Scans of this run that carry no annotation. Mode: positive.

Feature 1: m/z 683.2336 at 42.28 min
strong (>30%): 264.2208 502.5088 503.5322 520.5546
medium (5-30%): 265.2258 504.5201 505.5136 521.5770
weak (<5%): 444.3807 490.5617 594.9543 664.5378 665.4807

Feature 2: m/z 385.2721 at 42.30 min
strong (>30%): 91.0538 93.0694 95.0851 105.0695 107.0851 117.0696 119.0852 131.0853 133.1010 145.1009 163.0603 385.2731
medium (5-30%): 121.1009 129.0696 143.0853 147.1167 159.1166 281.0508

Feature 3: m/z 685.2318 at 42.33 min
strong (>30%): 155.0103 264.2679 265.2717 266.2747
medium (5-30%): 121.1010 133.0840 136.9992 149.0439 184.0725 211.0363 252.2680 341.0179 342.0152 356.0675 360.0352 375.2285 596.9362 685.2341

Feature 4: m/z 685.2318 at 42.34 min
strong (>30%): 429.1804 430.2357 503.6565 522.6376 667.4917 668.4786
medium (5-30%): 266.2448 355.2497 502.6715 505.5836 521.8575 544.5524 549.6058 597.1262 625.5528 626.4759 627.5286 641.4481

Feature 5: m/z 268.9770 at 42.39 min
strong (>30%): 233.2404 251.2246
medium (5-30%): 187.0262 209.1389 252.3041
weak (<5%): 109.1090 111.0015 123.1216 135.0930 137.1115 142.1619 163.1965 170.1955 177.1545 198.1851 213.2300 223.2274 226.0915

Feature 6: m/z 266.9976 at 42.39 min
strong (>30%): 224.9785 266.9998
medium (5-30%): 223.9779
weak (<5%): 95.0849 98.9840 109.1011 121.1014 123.0797 136.1184 169.0851 206.9761 248.2457 250.9665

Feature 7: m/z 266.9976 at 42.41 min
strong (>30%): 248.2789 249.2177
medium (5-30%): 81.0709 95.1026 123.0336 151.1002 153.1209 169.1482 178.1060 191.1967 203.1974 207.1950 209.2138 211.1289 221.2719 225.2793 231.2848 250.2520

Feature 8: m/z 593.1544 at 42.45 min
strong (>30%): 104.1067
medium (5-30%): 184.0730
weak (<5%): 105.1100 124.9992

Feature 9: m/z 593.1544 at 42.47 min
strong (>30%): 355.1365 575.5579
medium (5-30%): 281.1862 371.1258 531.5536 532.5587 533.4755 574.6396 576.5461 577.2099 584.6700
weak (<5%): 298.9974 506.5309 508.8199 535.5324 547.5573 549.8100 557.5936

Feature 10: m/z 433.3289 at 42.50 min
strong (>30%): 85.0674 127.0040 140.9954 275.0491 289.0549 307.1297
medium (5-30%): 99.0251 148.9168 293.1184
weak (<5%): 287.8552 345.0962 415.3362

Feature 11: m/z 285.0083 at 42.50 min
strong (>30%): 97.1009 249.2486 267.2591 285.0054
medium (5-30%): 102.0909 112.1199 222.9700 268.9772

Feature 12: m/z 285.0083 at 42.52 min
strong (>30%): 249.2669 267.2577 268.9859
medium (5-30%): 243.3069 268.2846
weak (<5%): 114.1190 142.1385 163.1730 167.2092 173.2048 203.1836 215.2108 223.1462 225.1067 227.2161 229.1300 248.2493 250.3148

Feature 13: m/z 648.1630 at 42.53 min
strong (>30%): 375.0995 599.1570 630.6182

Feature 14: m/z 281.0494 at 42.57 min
strong (>30%): 245.2183 263.2275 264.2328
medium (5-30%): 246.2577
weak (<5%): 123.1197 142.1256 149.1880 151.1588 156.0077 165.1599 170.1401 179.1268 184.1184 189.1651 207.2496 223.2094

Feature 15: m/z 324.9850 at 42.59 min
strong (>30%): 289.2961 307.2582
medium (5-30%): 123.0486 127.1051 165.1367 227.1144 237.2016 247.2902 251.3022 264.1543 265.1541 267.2904 269.2838 279.2936 283.2084 306.2998 308.3485
weak (<5%): 171.1930

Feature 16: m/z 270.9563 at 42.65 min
strong (>30%): 105.9885 144.0555 170.9174 182.0341

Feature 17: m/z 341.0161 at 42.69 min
strong (>30%): 325.0075
medium (5-30%): 81.1165 95.0623 97.1107 109.0637 266.2469 267.2524 285.3261 322.3649 323.3995 326.0790
weak (<5%): 121.0991 136.1618 150.1753 165.1577 177.2027 281.2286 305.3584

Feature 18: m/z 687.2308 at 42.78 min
strong (>30%): 183.9814 669.6124
medium (5-30%): 321.4008 430.3243 431.1758 557.3804 563.7122 589.6539 625.6085 627.5422 628.8582 629.5222 630.7762 652.5339 657.4660 670.6246 671.5987 678.5041

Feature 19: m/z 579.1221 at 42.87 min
strong (>30%): 221.0465 223.0961 355.1117 357.1187 417.1742 560.6815 561.6335 562.9536
medium (5-30%): 222.1725 281.1223 282.0904 283.1094 356.1443 475.1956 491.3763 519.4517 521.5870 543.4298

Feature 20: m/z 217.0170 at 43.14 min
strong (>30%): 155.0522 157.0298 172.9853 199.0351
medium (5-30%): 111.0063 129.0273 133.1279 147.0275 157.9671 175.0896 175.9260
weak (<5%): 83.0870 114.1029 115.1287 160.9824 181.8340 189.1387 200.0599

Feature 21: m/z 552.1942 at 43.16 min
strong (>30%): 445.1570 533.4335 534.4653 535.5410
medium (5-30%): 121.1024 219.1385 237.2235 238.1601 239.2874 240.2312 419.4074 477.5420 491.5090 492.4633 494.4635 495.4771 496.3655 510.1384

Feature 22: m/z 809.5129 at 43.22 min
strong (>30%): 184.0729
medium (5-30%): 167.9790 185.0772
weak (<5%): 146.9815 181.8508 217.7588 285.2444 313.9619 410.0092 465.1122 475.8844 521.5231 541.4202 695.7251 806.0605

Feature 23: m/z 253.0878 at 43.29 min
strong (>30%): 59.0224 193.0822 195.0722 211.0410 235.1560
medium (5-30%): 137.0111 138.0013 150.9280 153.1891 169.0200 175.1165 177.0488 179.0836 196.1473 206.9793 217.2710 236.1661
weak (<5%): 197.1451

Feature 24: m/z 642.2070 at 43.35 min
strong (>30%): 355.0125 371.0696 445.1053 593.0825
medium (5-30%): 223.0023 577.2197 607.1945 623.5353 624.5820 625.5726
weak (<5%): 206.9489 429.1509 581.9196 584.5750 591.5070

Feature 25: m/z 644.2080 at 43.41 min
strong (>30%): 373.0972 595.1072
medium (5-30%): 223.0492 225.0137 355.1567 356.1290 357.1867 371.0128 372.1411 445.1490 447.2234 584.5089 586.5783 593.4471 609.4799 625.5173 626.5431 627.6425

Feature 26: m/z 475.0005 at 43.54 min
strong (>30%): 418.3107 419.2130 456.4494 457.3733 458.9094
medium (5-30%): 339.3067 363.2386 376.3199 377.3702 393.3290 399.3537 401.1795 414.2484 417.2806 430.4782 439.5215 459.9925 466.1440

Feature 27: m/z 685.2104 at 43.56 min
strong (>30%): 430.1586 625.5181 626.6103 667.5955 668.6212
medium (5-30%): 184.0910 283.2632 341.1083 355.1610 356.0149 377.3926 429.0119 587.3004 596.9434 624.6007 627.7457 629.2294 666.6202

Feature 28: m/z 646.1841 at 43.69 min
strong (>30%): 597.2236 627.6169 628.5784 629.6154
medium (5-30%): 183.9529 375.1071 417.3163 420.3939 452.2870 552.6900 561.4196 583.3502 586.6243 588.5406 590.4233 601.6520 604.5036 611.2087

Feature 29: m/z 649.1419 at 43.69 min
strong (>30%): 649.1443
medium (5-30%): 184.0731 217.0182
weak (<5%): 90.9083 124.9559 155.8762 159.8327 191.0184 240.9106 358.7757 403.0498 439.2718 601.6552 634.2937

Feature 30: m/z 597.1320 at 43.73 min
strong (>30%): 578.6367 579.5453 580.5715
medium (5-30%): 311.1514 403.4429 451.8043 477.3349 491.5547 493.1953 536.8352 538.1322 539.3854 541.6129 561.6230 564.9610 566.9908 568.0546 571.7819

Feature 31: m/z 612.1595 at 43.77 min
strong (>30%): 563.1632 595.2056
medium (5-30%): 281.0201 297.0807 299.0758 355.0861 357.1755 475.1101 579.1224 593.5695 594.5605
weak (<5%): 341.1249 356.0808 371.1925 373.2392 400.9528 554.4761 596.2650

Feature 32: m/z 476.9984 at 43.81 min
strong (>30%): 459.3692 460.1456
medium (5-30%): 210.1794 340.4094 377.9202 419.3913 421.3217 431.4806 441.2606 458.5078 460.9766
weak (<5%): 389.3327 403.1842 417.3120 420.3243 432.8156 445.4630 462.0070

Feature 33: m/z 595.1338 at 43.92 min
strong (>30%): 475.1497 491.1273 563.1100 576.6070 577.6068
medium (5-30%): 340.7718 401.0159 402.2256 403.0783 489.2311 490.3124 507.1227 535.4539 536.5016 537.4962 558.9711 578.5084 579.1520

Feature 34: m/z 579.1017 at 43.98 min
strong (>30%): 563.0540
medium (5-30%): 385.4134 475.0293 560.5391 561.5057
weak (<5%): 221.0452 341.0460 401.0363 491.1284 519.3956 543.2157

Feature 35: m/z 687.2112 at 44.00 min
strong (>30%): 574.4852 668.7365 669.6182
medium (5-30%): 184.0453 429.0475 430.2035 431.0984 432.2209 475.4256 575.4464 612.7239 626.5396 627.4246 628.4113 629.6447 631.5082 656.5126 670.6599

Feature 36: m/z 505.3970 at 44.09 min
strong (>30%): 400.9837 416.9789 418.9962
medium (5-30%): 90.9805 97.1025 109.1008 149.0447 163.0607 215.7696 259.1498 311.8322 342.0110 349.4236 359.4319 367.0372 401.9834 413.1590 487.4613

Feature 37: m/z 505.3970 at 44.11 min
strong (>30%): 487.4950
medium (5-30%): 281.1512 282.1432 283.1296 401.0855 402.1997 407.4378 417.1992 429.4641 431.4558 445.4403 469.4968 486.4810 488.4040 496.8398 497.5127
weak (<5%): 389.4039 462.7261

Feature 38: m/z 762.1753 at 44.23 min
strong (>30%): 711.1162 727.0766
medium (5-30%): 183.9737 744.7515
weak (<5%): 727.7277

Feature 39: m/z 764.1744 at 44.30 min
strong (>30%): 713.0991 729.0725
medium (5-30%): 623.5193
weak (<5%): 183.9764 727.7128 729.8325 745.6228 746.6899

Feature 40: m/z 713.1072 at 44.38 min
strong (>30%): 149.0446 184.0728 221.0840 536.9667
medium (5-30%): 147.0654 155.0100 162.9558 211.0358 222.0845 223.0811 239.0943 400.9837 401.9855 402.9816 460.9486 462.9483 534.9680 535.9695

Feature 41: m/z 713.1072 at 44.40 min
strong (>30%): 491.0673 551.0538 625.0540 654.4586
medium (5-30%): 184.0874 220.9944 222.0399 417.0927 489.0394 490.1115 537.0485 549.2211 550.1130 623.1588 624.1359 653.4850 695.5789 696.4837

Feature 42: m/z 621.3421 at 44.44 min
strong (>30%): 415.2432 509.2914 565.3252
medium (5-30%): 161.0408 225.0474 229.1654 239.0831 241.1799 271.1853 279.1935 281.1961 335.2274 337.2284 416.2423 433.2748 603.6176
weak (<5%): 215.1490 566.3040

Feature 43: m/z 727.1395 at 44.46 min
strong (>30%): 184.0305 515.3651 667.5712 668.6367 709.6373 710.4845 711.1656
medium (5-30%): 388.2004 389.3561 489.2885 623.2151 628.6525 629.6249 642.5211 666.7234 669.5670 708.6865 717.8766

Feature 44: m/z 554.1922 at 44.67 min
strong (>30%): 371.1186 373.1088 447.1450
medium (5-30%): 372.1066 445.1142 446.2231 495.5752 496.5858 536.6193
weak (<5%): 221.0441 223.1066 355.1130 357.0832 535.5699 537.5782

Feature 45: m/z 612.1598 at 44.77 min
strong (>30%): 223.0634 281.0507 299.0609 355.0691
medium (5-30%): 207.0319 225.0425 266.9986 285.0092 297.0819
weak (<5%): 149.0444 371.1006

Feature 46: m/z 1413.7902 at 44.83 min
strong (>30%): 1266.9360 1267.9279
medium (5-30%): 696.4160 697.3966 901.8418 1268.9169

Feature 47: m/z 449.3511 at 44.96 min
strong (>30%): 85.0466 141.0059 142.0215 290.1570 291.1266 308.1646 309.1569 431.3901
medium (5-30%): 98.9804 100.0315 143.0132 149.9525 289.1098 307.1356 389.4307 391.3511 430.6748 433.0956

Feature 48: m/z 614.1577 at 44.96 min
strong (>30%): 147.0654 149.0447 223.0636 281.0508 283.0479 299.0604 355.0692 356.0701 357.0671 402.9817 477.0005
medium (5-30%): 150.0435 151.0414 224.0641 225.0587 282.0513 300.0621 301.0587

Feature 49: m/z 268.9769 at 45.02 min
strong (>30%): 233.2099 251.2956
medium (5-30%): 171.0800 185.1185 187.0896 209.1658 234.2525
weak (<5%): 109.0980 121.0391 123.0358 135.1234 139.1803 151.1954 163.1323 170.1240 199.1695 223.1808 227.2087

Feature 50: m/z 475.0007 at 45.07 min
strong (>30%): 419.3144 457.3977 458.9824
medium (5-30%): 339.3133 415.4052 417.3906 418.2177 432.3498 439.4088 456.4278 460.0589 465.8283
weak (<5%): 376.3192 401.2884 409.3142 414.4025 416.7064 447.3460

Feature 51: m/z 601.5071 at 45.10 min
strong (>30%): 313.3153 314.2998 315.2957
medium (5-30%): 270.2142 583.6138
weak (<5%): 203.2243 204.2253 269.2934 271.2966 344.4207 368.3988 369.4318 584.5782

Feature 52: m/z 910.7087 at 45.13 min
strong (>30%): 650.6536 700.5085 892.5660
medium (5-30%): 269.1833 367.3293 415.2435 463.3251 464.5543 505.0438 537.5233 622.6729 639.7388 649.7306 651.5561 748.5015 836.5808 851.6547 893.7098

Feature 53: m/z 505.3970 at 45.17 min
strong (>30%): 487.4941 488.4672
medium (5-30%): 281.0508 299.9818 305.2708 356.2670 417.3940 429.0182 431.3780 433.3553 449.3792 459.4209 463.3263 469.4966 475.5671 477.5302 486.5341 497.0099

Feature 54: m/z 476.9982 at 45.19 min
strong (>30%): 459.4229 460.2172
medium (5-30%): 270.3393 417.4064 419.3991 421.4081 458.4369 461.0390 462.1172
weak (<5%): 123.0394 403.4593 405.3615 416.3602 418.4261 420.3965 434.4162 441.5126 448.4427

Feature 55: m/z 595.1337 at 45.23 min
strong (>30%): 295.2453
medium (5-30%): 277.2048 296.2968 400.9952 475.1161 536.8312 537.5639 563.2811 576.5294 577.5820 578.5609
weak (<5%): 507.4472 535.6453 538.5091 539.4439 559.5674 579.2481 586.3279

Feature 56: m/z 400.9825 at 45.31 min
strong (>30%): 299.2496 382.3413 383.3835
medium (5-30%): 97.1149 135.0827 191.1214 213.0823 215.0439 289.3260 300.1994 301.2532 312.3641 327.2790 345.3213 365.3753 384.2662 385.9886 392.7701

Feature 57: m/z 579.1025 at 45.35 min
strong (>30%): 563.0979
medium (5-30%): 475.0504 560.5231 561.5259
weak (<5%): 296.2263 341.1110 385.4584 401.0954 489.1125 521.5383 543.5768

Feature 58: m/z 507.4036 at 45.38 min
strong (>30%): 489.5059
medium (5-30%): 409.4116 447.4413 448.4556 471.5344 490.5350
weak (<5%): 195.0872 251.3064 253.1913 376.3972 425.2498 433.7571 450.1294 451.4552 461.4626 477.4498 488.5909 498.1928

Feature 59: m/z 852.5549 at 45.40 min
strong (>30%): 653.7217 700.7023 765.6103 834.6400
medium (5-30%): 183.9814 287.0529 406.4542 469.4076 528.6209 579.6591 662.7159 667.6721 792.6078 793.6493 799.7458 816.8123 822.3592 835.5453

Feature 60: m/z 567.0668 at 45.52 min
strong (>30%): 479.0728 549.5204
medium (5-30%): 343.0333 344.0270 345.0968 402.9816 404.0280 405.0567 477.0850 478.0950 507.4715 508.6659 509.5434 531.5699 548.5123 550.7330
weak (<5%): 361.0435 425.4677

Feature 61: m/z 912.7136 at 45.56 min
strong (>30%): 286.9530 630.5380 651.9429 654.0048 700.6621 811.5737 825.5820 826.5812 827.5714 853.6473 869.5192 894.6652 895.7427
medium (5-30%): 628.6409 649.5453 792.5107 850.9200 877.7298

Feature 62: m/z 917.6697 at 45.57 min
strong (>30%): 469.3277 470.3306 471.3338
medium (5-30%): 184.0716 330.1755 565.3228 658.9328 830.5905
weak (<5%): 106.1386 108.9343 127.8355 131.9423 202.0747 271.8017 536.2321 622.8724 697.1489 872.6539

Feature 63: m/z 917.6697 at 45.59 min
strong (>30%): 469.3884 470.3740 471.3790

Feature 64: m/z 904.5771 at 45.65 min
strong (>30%): 286.9787 886.6485 887.6514
medium (5-30%): 287.9319 625.8105 635.3635 645.6921 700.5614 711.1146 762.4427 806.6982 816.9662 817.7133 819.6169 844.7127 845.7164 869.7287 880.4490

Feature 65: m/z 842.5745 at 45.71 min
strong (>30%): 518.6559 657.7759 782.6663 783.5424 824.7194
medium (5-30%): 184.0461 262.2350 393.0944 463.4899 487.3354 700.5713 757.7693 768.7168 798.8655 806.8549 810.6396 823.7690 825.7144

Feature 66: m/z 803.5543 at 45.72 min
strong (>30%): 184.0728 219.1739 220.1773
medium (5-30%): 221.1801
weak (<5%): 185.0766

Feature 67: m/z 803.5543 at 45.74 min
strong (>30%): 219.1316 220.1155
medium (5-30%): 203.0483 204.0692 221.1188 730.5174 784.9968 785.8846 786.5698
weak (<5%): 562.2736 729.8237

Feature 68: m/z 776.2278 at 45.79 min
strong (>30%): 184.0729 281.0504 341.0171 355.0689
medium (5-30%): 149.0445 223.0632 225.0421 266.9986 285.0090 299.0609 359.0278 371.1001 415.0349 429.0879
weak (<5%): 147.0652 207.0320 221.0838 297.0815

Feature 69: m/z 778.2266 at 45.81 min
strong (>30%): 184.0729 355.0692
medium (5-30%): 149.0447 223.0634 266.9987 281.0501 285.0101 299.0607 341.0176 342.0170 343.0142 356.0699 357.0671 359.0258 361.0255
weak (<5%): 282.0497 283.0479 431.0853

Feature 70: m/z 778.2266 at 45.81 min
strong (>30%): 505.1509 743.2193
medium (5-30%): 281.0230 283.0969 355.1520 357.0507 371.0944 372.1359 373.0972 429.1235 430.1492 431.0941 445.0630 447.1353 503.1450 504.1868 521.1802 742.5383

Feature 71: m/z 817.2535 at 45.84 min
strong (>30%): 461.2249 463.3170 757.6402 798.6141 799.7360
medium (5-30%): 184.0065 219.1142 353.3900 385.2679 616.6076 631.6578 645.5408 669.1682 701.6276 780.7455 781.8643 785.6144 800.7386

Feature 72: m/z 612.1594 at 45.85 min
strong (>30%): 223.0634 281.0506 299.0610 355.0691
medium (5-30%): 147.0654 149.0447 207.0317 225.0425 266.9983 285.0085 297.0821 311.2939 400.9835 475.0018
weak (<5%): 221.0841 341.0168 359.0290 371.0999

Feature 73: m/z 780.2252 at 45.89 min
strong (>30%): 184.0729 227.2002 255.2314 357.0665
medium (5-30%): 149.0448 223.0636 225.0591 268.9945 281.0504 283.0471 287.0063 301.0578 343.0145 355.0701 356.0702 358.0677 359.0649 361.0252

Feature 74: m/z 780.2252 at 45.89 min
strong (>30%): 505.1858 507.1443 745.2581
medium (5-30%): 227.1633 255.2476 281.0394 283.0232 357.0947 372.1333 373.1299 431.1362 432.1674 433.1371 447.1724 448.1727 506.1470 523.2828 744.5668

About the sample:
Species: Homo sapiens
MS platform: LTQ Orbitrap Velos
Study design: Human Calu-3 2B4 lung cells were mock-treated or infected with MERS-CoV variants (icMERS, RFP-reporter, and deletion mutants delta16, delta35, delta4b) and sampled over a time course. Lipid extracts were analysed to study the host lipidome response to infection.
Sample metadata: time: 24 hours; treatment: mock infection; method: lipidomics, positive mode; material: Calu-3 2B4 cells
Dataset: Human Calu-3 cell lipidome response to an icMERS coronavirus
